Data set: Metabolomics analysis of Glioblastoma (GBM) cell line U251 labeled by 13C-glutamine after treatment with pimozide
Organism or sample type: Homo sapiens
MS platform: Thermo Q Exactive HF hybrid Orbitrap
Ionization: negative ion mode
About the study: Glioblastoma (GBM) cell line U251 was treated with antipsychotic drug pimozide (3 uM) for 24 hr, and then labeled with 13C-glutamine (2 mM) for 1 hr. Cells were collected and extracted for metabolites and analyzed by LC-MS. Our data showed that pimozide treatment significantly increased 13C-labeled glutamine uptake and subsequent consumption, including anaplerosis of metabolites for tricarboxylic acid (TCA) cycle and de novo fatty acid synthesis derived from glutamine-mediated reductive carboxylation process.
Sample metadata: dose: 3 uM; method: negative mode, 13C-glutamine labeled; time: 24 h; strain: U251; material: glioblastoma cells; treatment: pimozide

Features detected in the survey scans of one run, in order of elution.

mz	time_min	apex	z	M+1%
214.884	1.46	5.5e5	-	-
270.845	1.46	3.8e5	-	-
218.874	1.46	2.4e5	-	-
330.801	1.46	2.3e5	-	-
266.803	1.46	6.2e5	-	-
219.062	1.46	3.5e5	-	-
211.018	1.46	3.1e5	-	-
232.010	1.46	2.2e5	-	-
159.041	1.46	2.0e5	-	-
158.847	1.47	1.6e6	-	-
247.093	1.47	8.5e5	-	-
166.833	1.47	8.3e5	-	-
252.110	1.47	2.6e5	-	-
188.067	1.47	2.1e5	-	-
201.802	1.47	5.8e5	-	-
208.845	1.47	4.6e5	-	-
205.839	1.47	3.7e5	-	-
170.944	1.47	3.5e5	-	-
193.815	1.47	2.8e5	-	-
228.902	1.47	2.5e5	-	-
190.928	1.47	2.2e5	-	-
150.887	1.47	1.3e6	-	-
268.800	1.47	9.2e5	-	-
207.836	1.47	3.6e5	-	-
276.832	1.47	2.0e5	-	-
328.803	1.47	1.9e5	-	-
284.774	1.48	2.5e5	-	-
248.960	1.48	2.3e5	-	-
220.871	1.48	2.2e5	-	-
212.839	1.48	3.0e5	-	-
326.759	1.48	2.6e5	-	-
328.756	1.48	2.0e5	-	-
272.794	1.48	1.9e5	-	-
119.035	1.48	8.3e5	-	-
377.085	1.48	7.8e5	1	15
219.981	1.48	5.0e5	-	-
326.096	1.48	2.2e5	-	-
296.890	1.48	2.1e5	-	-
221.978	1.48	2.0e5	-	-
198.000	1.48	1.3e6	1	6
304.115	1.48	1.2e6	1	16
229.083	1.48	5.0e5	1	7
238.931	1.48	2.9e5	-	-
118.931	1.48	2.5e5	-	-
164.019	1.48	2.3e5	-	-
230.009	1.48	2.2e5	-	-
218.066	1.48	2.1e5	-	-
135.040	1.49	9.7e5	-	-
178.046	1.50	1.6e6	-	-
194.997	1.50	7.9e5	-	-
557.949	1.50	4.5e5	-	-
134.037	1.50	3.0e5	-	-
91.050	1.50	2.7e5	-	-
595.950	1.50	2.0e5	-	-
546.957	1.50	9.2e5	1	6
536.467	1.50	3.9e5	2	38
547.458	1.50	2.3e5	-	-
234.991	1.50	1.8e5	-	-
535.966	1.50	1.5e6	1	10
237.008	1.50	4.7e5	-	-
554.954	1.50	3.9e5	2	41
243.026	1.50	2.9e5	-	-
565.947	1.50	7.4e5	1	7
232.994	1.50	4.8e5	-	-
601.924	1.51	9.1e5	1	17
623.906	1.51	3.5e5	-	-
169.062	1.51	2.3e5	-	-
544.464	1.51	2.0e5	-	-
523.987	1.51	8.6e5	-	-
559.939	1.51	6.1e5	-	-
138.033	1.51	2.5e5	-	-
192.089	1.52	4.5e5	-	-
641.941	1.52	4.0e5	-	-
251.989	1.52	2.4e5	-	-
335.052	1.52	2.3e5	-	-
228.010	1.52	2.2e5	-	-
485.970	1.52	2.2e5	-	-
348.037	1.52	2.0e5	-	-
249.992	1.52	6.4e5	-	-
235.004	1.52	2.2e5	-	-
187.072	1.52	1.9e5	-	-
526.999	1.52	4.3e5	-	-
279.034	1.52	4.3e5	-	-
260.021	1.52	4.2e5	-	-
285.121	1.52	2.7e5	-	-
666.005	1.52	2.1e5	-	-
72.993	1.52	3.3e5	-	-
283.048	1.52	2.7e5	-	-
309.004	1.52	2.6e5	-	-
699.968	1.52	2.4e5	-	-
280.104	1.52	2.0e5	-	-
275.088	1.53	1.5e6	1	13
196.983	1.53	1.3e6	-	-
92.034	1.53	1.3e6	-	-
296.041	1.53	1.2e6	-	-
201.001	1.53	1.2e6	-	-
292.027	1.53	1.2e6	-	-
89.024	1.53	9.7e5	1	9
74.024	1.53	9.0e5	-	-
71.014	1.53	7.5e5	-	-
315.013	1.53	6.0e5	-	-
350.989	1.53	4.3e5	-	-
138.028	1.53	4.0e5	-	-
318.094	1.53	3.4e5	-	-
352.050	1.53	2.4e5	-	-
203.008	1.53	2.2e5	-	-
205.015	1.53	1.3e6	-	-
252.973	1.53	6.4e5	-	-
204.012	1.53	3.0e5	-	-
250.928	1.53	2.3e5	-	-
310.999	1.53	2.5e5	-	-
318.023	1.53	2.0e5	-	-
195.980	1.53	3.7e5	-	-
319.026	1.53	2.8e5	-	-
232.943	1.53	2.2e5	-	-
192.970	1.54	1.3e6	1	6
226.997	1.54	6.6e5	-	-
75.000	1.54	3.6e5	-	-
255.983	1.54	1.8e5	-	-
212.955	1.54	1.4e6	1	5
216.968	1.54	1.4e6	-	-
193.983	1.54	1.1e6	-	-
256.987	1.54	6.5e5	-	-
222.983	1.54	5.9e5	-	-
248.931	1.54	4.1e5	-	-
336.995	1.54	4.0e5	-	-
703.981	1.54	2.6e5	-	-
276.923	1.54	2.6e5	-	-
278.968	1.54	2.1e5	-	-
661.991	1.54	1.9e5	-	-
218.965	1.54	4.3e5	-	-
215.965	1.54	3.5e5	-	-
252.945	1.54	3.4e5	-	-
254.941	1.54	2.8e5	-	-
272.910	1.54	2.2e5	-	-
355.002	1.54	2.1e5	-	-
304.060	1.54	2.0e5	-	-
274.926	1.54	3.6e5	-	-
623.907	1.54	2.8e5	-	-
663.923	1.54	2.2e5	-	-
274.954	1.54	1.9e5	-	-
270.913	1.55	3.5e5	-	-
69.009	1.55	3.2e5	-	-
196.073	1.55	2.7e5	-	-
603.920	1.55	2.7e5	-	-
460.078	1.55	3.0e5	-	-
230.010	1.55	1.9e5	-	-
456.066	1.55	3.0e5	-	-
219.981	1.55	2.9e5	-	-
162.023	1.56	1.2e6	-	-
482.061	1.56	2.0e5	-	-
390.031	1.56	9.1e5	-	-
437.961	1.56	4.5e5	-	-
420.021	1.56	4.0e5	-	-
439.958	1.56	3.0e5	-	-
177.022	1.56	2.6e5	-	-
173.009	1.56	3.5e5	-	-
442.003	1.56	2.1e5	-	-
194.030	1.56	1.3e6	-	-
204.088	1.56	2.5e5	-	-
136.044	1.57	2.7e5	-	-
363.989	1.57	2.5e5	-	-
358.021	1.57	1.8e5	-	-
402.011	1.57	1.8e5	-	-
361.992	1.57	7.8e5	-	-
372.021	1.57	3.4e5	-	-
448.004	1.58	1.3e6	1	14
494.009	1.58	4.2e5	1	19
545.977	1.58	4.0e5	-	-
507.956	1.58	3.6e5	-	-
515.991	1.58	2.9e5	-	-
246.977	1.58	2.8e5	-	-
563.917	1.58	2.5e5	-	-
257.006	1.58	4.1e5	-	-
238.094	1.59	6.0e5	-	-
177.041	1.59	4.2e5	1	10
233.078	1.59	3.9e5	-	-
157.025	1.59	2.9e5	-	-
161.039	1.59	2.7e5	-	-
118.931	1.59	2.4e5	-	-
201.989	1.59	3.0e5	-	-
126.020	1.59	1.2e6	-	-
149.047	1.59	7.9e5	-	-
131.036	1.59	3.1e5	-	-
134.010	1.59	2.7e5	-	-
304.115	1.60	1.2e6	1	13
318.094	1.60	4.8e5	1	7
309.131	1.60	3.0e5	-	-
180.041	1.60	9.8e5	1	9
128.960	1.60	6.8e5	-	-
108.902	1.60	4.3e5	-	-
212.887	1.60	4.0e5	-	-
127.001	1.60	3.7e5	-	-
326.097	1.60	2.9e5	-	-
134.865	1.60	5.8e5	-	-
270.797	1.60	2.5e5	-	-
171.077	1.60	2.5e5	-	-
268.800	1.61	3.8e5	-	-
266.803	1.61	2.4e5	-	-
208.845	1.61	2.2e5	-	-
